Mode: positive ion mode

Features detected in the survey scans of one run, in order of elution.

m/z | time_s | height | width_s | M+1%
115.053 | 455 | 3.7e3 | 3 | -
506.493 | 455 | 3.7e3 | 18 | 35
703.845 | 455 | 3.6e3 | 2 | -
675.432 | 455 | 3.5e3 | 3 | 36
249.185 | 455 | 3.5e3 | 3 | -
876.575 | 455 | 3.4e3 | 3 | 41
177.162 | 455 | 3.4e3 | 3 | -
757.376 | 455 | 3.4e3 | 4 | 35
358.165 | 455 | 3.3e3 | 3 | -
209.153 | 455 | 3.2e3 | 3 | -
896.536 | 456 | 7.3e3 | 3 | 43
365.161 | 456 | 5.5e3 | 4 | -
469.231 | 456 | 4.4e3 | 3 | -
755.372 | 456 | 3.5e3 | 2 | -
848.541 | 456 | 3.3e3 | 3 | -
706.538 | 456 | 3.2e3 | 7 | -
484.436 | 456 | 2.3e4 | 3 | 26
734.565 | 456 | 5.5e3 | 12 | -
744.593 | 456 | 5.2e3 | 25 | 51
480.342 | 456 | 1.8e4 | 4 | 21
502.328 | 456 | 3.6e3 | 5 | -
480.346 | 457 | 1.5e4 | 3 | 25
673.475 | 457 | 3.8e3 | 2 | 38
713.443 | 457 | 3.6e3 | 10 | -
282.277 | 457 | 2.5e4 | 3 | 18
425.287 | 457 | 8.2e3 | 3 | 22
415.236 | 457 | 6.9e3 | 3 | 25
410.470 | 458 | 3.7e3 | 3 | 31
633.520 | 458 | 3.2e3 | 6 | 40
709.486 | 458 | 3.2e3 | 2 | -
217.107 | 458 | 4.2e3 | 6 | -
280.098 | 459 | 3.1e3 | 4 | -
369.208 | 459 | 2.4e4 | 2 | 20
437.196 | 459 | 5.8e3 | 14 | -
343.787 | 459 | 4.2e3 | 35 | -
353.232 | 459 | 3.9e3 | 2 | -
149.081 | 460 | 3.2e3 | 4 | -
375.226 | 460 | 1.9e4 | 3 | -
506.359 | 460 | 7.0e3 | 4 | 24
354.285 | 461 | 4.0e3 | 29 | 29
913.525 | 461 | 6.0e3 | 21 | 50
259.242 | 461 | 4.0e3 | 3 | -
798.539 | 461 | 1.7e4 | 4 | 18
774.542 | 461 | 1.5e4 | 36 | 31
844.525 | 461 | 1.3e4 | 3 | 37
343.286 | 461 | 9.5e3 | 10 | -
820.518 | 461 | 7.8e3 | 3 | 36
764.546 | 461 | 7.5e3 | 3 | 31
796.623 | 461 | 7.4e3 | 3 | 40
835.664 | 461 | 7.3e3 | 3 | -
740.553 | 461 | 7.1e3 | 3 | -
376.319 | 461 | 6.6e3 | 4 | 25
303.217 | 461 | 5.5e3 | 3 | 33
189.164 | 461 | 5.4e3 | 3 | -
161.132 | 461 | 4.8e3 | 3 | -
603.534 | 461 | 4.8e3 | 37 | -
806.859 | 461 | 4.4e3 | 2 | -
745.479 | 461 | 4.2e3 | 3 | -
722.508 | 461 | 3.8e3 | 20 | -
836.609 | 461 | 3.6e3 | 4 | -
818.595 | 461 | 3.6e3 | 3 | -
179.142 | 461 | 3.5e3 | 3 | -
221.227 | 461 | 3.2e3 | 3 | -
766.571 | 462 | 2.2e4 | 3 | 33
802.536 | 462 | 2.2e4 | 3 | -
325.212 | 462 | 2.0e4 | 3 | 16
725.830 | 462 | 1.8e4 | 2 | -
828.845 | 462 | 1.7e4 | 2 | -
896.538 | 462 | 1.7e4 | 3 | 47
796.519 | 462 | 1.3e4 | 3 | -
741.537 | 462 | 1.3e4 | 3 | -
666.483 | 462 | 1.2e4 | 3 | 30
361.233 | 462 | 1.2e4 | 38 | -
723.497 | 462 | 1.1e4 | 3 | -
816.583 | 462 | 1.1e4 | 3 | 32
413.267 | 462 | 1.1e4 | 12 | 23
344.242 | 462 | 1.0e4 | 3 | 25
707.373 | 462 | 1.0e4 | 2 | -
742.548 | 462 | 9.8e3 | 3 | -
792.583 | 462 | 9.7e3 | 3 | -
360.221 | 462 | 8.8e3 | 3 | -
794.567 | 462 | 8.7e3 | 3 | -
639.390 | 462 | 8.5e3 | 3 | 39
848.540 | 462 | 8.3e3 | 3 | 26
724.517 | 462 | 8.3e3 | 4 | -
769.479 | 462 | 8.2e3 | 3 | -
876.568 | 462 | 8.0e3 | 3 | 44
728.522 | 462 | 7.9e3 | 3 | 32
838.571 | 462 | 7.4e3 | 3 | 38
700.487 | 462 | 7.0e3 | 3 | 33
872.537 | 462 | 6.7e3 | 3 | 31
175.146 | 462 | 6.5e3 | 3 | -
393.198 | 462 | 6.1e3 | 3 | -
341.161 | 462 | 6.1e3 | 4 | -
469.231 | 462 | 6.0e3 | 3 | -
495.246 | 462 | 4.9e3 | 3 | -
822.528 | 462 | 4.4e3 | 3 | 35
783.073 | 462 | 4.4e3 | 2 | -
193.158 | 462 | 4.3e3 | 3 | -
808.871 | 462 | 4.2e3 | 2 | -
